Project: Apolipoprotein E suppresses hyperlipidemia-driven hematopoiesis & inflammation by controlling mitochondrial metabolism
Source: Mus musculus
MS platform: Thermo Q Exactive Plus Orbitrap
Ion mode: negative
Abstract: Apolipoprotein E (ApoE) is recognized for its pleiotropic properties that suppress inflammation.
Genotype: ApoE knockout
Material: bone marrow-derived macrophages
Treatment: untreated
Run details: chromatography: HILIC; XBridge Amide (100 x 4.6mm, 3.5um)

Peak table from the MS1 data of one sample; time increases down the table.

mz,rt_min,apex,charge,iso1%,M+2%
98.0246,7.75,2.4e5,-,-,-
188.0566,7.75,2.4e5,-,-,-
227.1290,7.75,2.4e5,-,-,-
156.0435,7.75,2.3e5,-,-,-
189.1133,7.75,2.3e5,-,-,-
245.1394,7.75,2.3e5,-,-,-
156.0667,7.75,2.2e5,-,-,-
213.1134,7.75,2.1e5,-,-,-
333.0917,7.75,2.1e5,-,-,-
197.0223,7.75,2.1e5,-,-,-
255.1238,7.75,2.1e5,-,-,-
186.0772,7.75,2.0e5,-,-,-
289.1017,7.75,1.9e5,-,-,-
217.0298,7.75,1.9e5,-,-,-
188.0929,7.75,1.9e5,-,-,-
99.9257,7.75,1.8e5,-,-,-
154.9338,7.75,1.8e5,-,-,-
213.0768,7.75,1.7e5,-,-,-
159.0772,7.75,1.7e5,-,-,-
170.9113,7.75,1.7e5,-,-,-
301.1295,7.75,1.6e5,-,-,-
289.1293,7.75,1.6e5,-,-,-
170.0461,7.75,1.5e5,-,-,-
237.0047,7.75,1.5e5,-,-,-
129.9945,7.75,1.4e5,-,-,-
220.9710,7.75,1.4e5,-,-,-
303.1452,7.75,1.4e5,-,-,-
174.0039,7.75,1.4e5,-,-,-
180.8598,7.75,1.4e5,-,-,-
127.0150,7.75,1.4e5,-,-,-
278.0550,7.75,1.4e5,-,-,-
315.1450,7.75,1.3e5,-,-,-
128.0104,7.75,1.3e5,-,-,-
112.0405,7.75,1.3e5,-,-,-
158.0460,7.75,1.2e5,-,-,-
233.1030,7.75,1.2e5,-,-,-
253.1447,7.75,1.2e5,-,-,-
177.8602,7.75,1.1e5,-,-,-
275.1135,7.75,1.1e5,-,-,-
131.9569,7.75,1.1e5,-,-,-
371.0656,7.75,1.1e5,-,-,-
86.0252,7.75,9.8e4,-,-,-
219.0456,7.75,8.9e4,-,-,-
233.0667,7.75,8.5e4,-,-,-
199.0613,7.75,8.4e4,-,-,-
128.0743,7.75,8.2e4,-,-,-
221.0820,7.75,7.8e4,-,-,-
239.1289,7.75,7.8e4,-,-,-
95.9906,7.75,7.4e4,-,-,-
194.9060,7.77,9.1e5,-,-,-
156.9124,7.77,8.0e5,-,-,-
288.9862,7.77,7.7e5,-,-,-
235.0611,7.77,7.6e5,-,-,-
321.0811,7.77,7.4e5,-,-,-
177.0406,7.77,6.5e5,-,-,-
164.0719,7.77,6.2e5,-,-,-
351.1024,7.77,5.6e5,-,-,-
316.1212,7.77,5.1e5,-,-,-
129.0922,7.77,4.5e5,-,-,-
131.0714,7.77,4.1e5,-,-,-
243.0275,7.77,3.9e5,-,-,-
387.0791,7.77,3.7e5,-,-,-
114.0245,7.77,3.6e5,-,-,-
203.0562,7.77,3.5e5,-,-,-
331.0331,7.77,3.1e5,-,-,-
175.0977,7.77,2.8e5,-,-,-
231.1237,7.77,2.5e5,-,-,-
190.0723,7.77,2.4e5,-,-,-
125.8999,7.77,2.4e5,-,-,-
168.0667,7.77,2.3e5,-,-,-
211.0282,7.77,2.3e5,-,-,-
227.0924,7.77,2.2e5,-,-,-
229.0718,7.77,2.1e5,-,-,-
185.1185,7.77,2.0e5,-,-,-
261.0979,7.77,1.8e5,-,-,-
207.0875,7.77,1.6e5,-,-,-
252.8813,7.77,1.4e5,-,-,-
371.1053,7.77,1.4e5,-,-,-
251.0560,7.77,1.4e5,-,-,-
101.0607,7.77,1.4e5,-,-,-
225.0440,7.77,1.4e5,-,-,-
119.9471,7.77,1.3e5,-,-,-
389.0761,7.77,1.2e5,-,-,-
284.2677,7.77,1.2e5,-,-,-
398.1050,7.77,1.1e5,-,-,-
281.2487,7.77,1.1e5,-,-,-
169.0872,7.77,1.1e5,-,-,-
211.0742,7.77,1.1e5,-,-,-
235.0730,7.77,1.0e5,-,-,-
267.0542,7.77,1.0e5,-,-,-
241.1447,7.77,9.9e4,-,-,-
243.0459,7.77,9.6e4,-,-,-
209.0587,7.77,9.2e4,-,-,-
114.9206,7.77,8.9e4,-,-,-
259.0408,7.77,8.9e4,-,-,-
174.0773,7.77,8.3e4,-,-,-
193.0871,7.77,7.7e4,-,-,-
197.0819,7.77,7.6e4,-,-,-
89.0018,7.80,6.2e5,-,-,-
158.9102,7.80,4.1e5,-,-,-
121.0316,7.80,4.1e5,-,-,-
89.0480,7.80,4.1e5,-,-,-
149.0456,7.80,3.2e5,-,-,-
112.9225,7.80,2.9e5,-,-,-
89.0144,7.80,2.4e5,-,-,-
130.0820,7.80,2.3e5,-,-,-
137.0245,7.80,2.0e5,-,-,-
150.8868,7.80,1.6e5,-,-,-
128.0718,7.80,1.5e5,-,-,-
215.1653,7.80,1.3e5,-,-,-
211.9310,7.80,1.1e5,-,-,-
89.0318,7.80,1.0e5,-,-,-
127.0766,7.80,1.0e5,-,-,-
285.0979,7.80,1.0e5,-,-,-
285.1345,7.80,8.1e4,-,-,-
171.0275,7.83,1.0e6,-,-,-
187.0488,7.83,9.2e5,-,-,-
146.9832,7.83,7.9e5,-,-,-
115.0765,7.83,6.7e5,-,-,-
92.0346,7.83,6.4e5,-,-,-
187.0477,7.83,6.0e5,-,-,-
162.9571,7.83,5.1e5,-,-,-
148.9802,7.83,3.3e5,-,-,-
179.0563,7.83,3.1e5,-,-,-
364.1243,7.83,2.9e5,-,-,-
133.0314,7.83,2.2e5,-,-,-
222.9691,7.83,1.7e5,-,-,-
141.0559,7.83,1.7e5,-,-,-
118.0511,7.83,1.4e5,-,-,-
201.0392,7.83,1.2e5,-,-,-
175.0420,7.83,1.1e5,-,-,-
166.8606,7.83,1.1e5,-,-,-
186.1137,7.83,8.6e4,-,-,-
201.1497,7.83,8.1e4,-,-,-
213.1498,7.83,8.1e4,-,-,-
175.0613,7.86,8.8e5,-,-,-
255.2330,7.86,7.7e5,-,-,-
201.0770,7.86,7.4e5,-,-,-
157.0871,7.86,4.1e5,-,-,-
201.0577,7.86,4.0e5,-,-,-
143.0714,7.86,3.9e5,-,-,-
243.9680,7.86,3.7e5,-,-,-
187.0017,7.86,3.7e5,-,-,-
185.0457,7.86,3.6e5,-,-,-
89.0150,7.86,3.6e5,-,-,-
99.0450,7.86,2.8e5,-,-,-
247.0137,7.86,2.7e5,-,-,-
130.0914,7.86,2.6e5,-,-,-
111.0200,7.86,2.5e5,-,-,-
89.0336,7.86,2.4e5,-,-,-
88.9937,7.86,2.3e5,-,-,-
200.0614,7.86,1.9e5,-,-,-
252.0646,7.86,1.8e5,-,-,-
122.0248,7.86,1.6e5,-,-,-
160.9077,7.86,1.3e5,-,-,-
130.1276,7.86,1.3e5,-,-,-
157.0619,7.86,1.3e5,-,-,-
231.0683,7.86,1.3e5,-,-,-
243.0624,7.86,1.3e5,-,-,-
168.8578,7.86,1.2e5,-,-,-
152.8838,7.86,1.2e5,-,-,-
199.1340,7.86,1.2e5,-,-,-
134.9000,7.86,1.1e5,-,-,-
130.0592,7.86,1.1e5,-,-,-
184.8320,7.86,9.0e4,-,-,-
130.1418,7.86,8.8e4,-,-,-
129.7819,7.86,8.0e4,-,-,-
174.1218,7.86,6.9e4,-,-,-
160.8421,7.88,8.3e5,-,-,-
162.8392,7.88,8.1e5,-,-,-
192.9587,7.88,7.0e5,-,-,-
117.0558,7.88,6.8e5,-,-,-
283.2643,7.88,5.3e5,-,-,-
171.1028,7.88,5.3e5,-,-,-
231.0874,7.88,4.9e5,-,-,-
216.0878,7.88,3.3e5,-,-,-
193.8156,7.88,2.5e5,-,-,-
184.0729,7.88,2.3e5,-,-,-
164.8361,7.88,2.1e5,-,-,-
231.0361,7.88,2.0e5,-,-,-
343.0896,7.88,1.9e5,-,-,-
194.9557,7.88,1.8e5,-,-,-
204.0199,7.88,1.8e5,-,-,-
82.9722,7.88,1.7e5,-,-,-
187.1343,7.88,1.7e5,-,-,-
185.0224,7.88,1.7e5,-,-,-
138.8901,7.88,1.6e5,-,-,-
164.9636,7.88,1.6e5,-,-,-
147.0301,7.88,1.6e5,-,-,-
218.0064,7.88,1.5e5,-,-,-
87.0454,7.88,1.5e5,-,-,-
287.1139,7.88,1.4e5,-,-,-
178.9785,7.88,1.1e5,-,-,-
131.0845,7.88,1.1e5,-,-,-
149.9946,7.88,9.8e4,-,-,-
249.0405,7.88,6.8e4,-,-,-
142.9753,7.91,5.6e5,-,-,-
201.8021,7.91,5.4e5,-,-,-
80.9752,7.91,5.1e5,-,-,-
105.0192,7.91,4.8e5,-,-,-
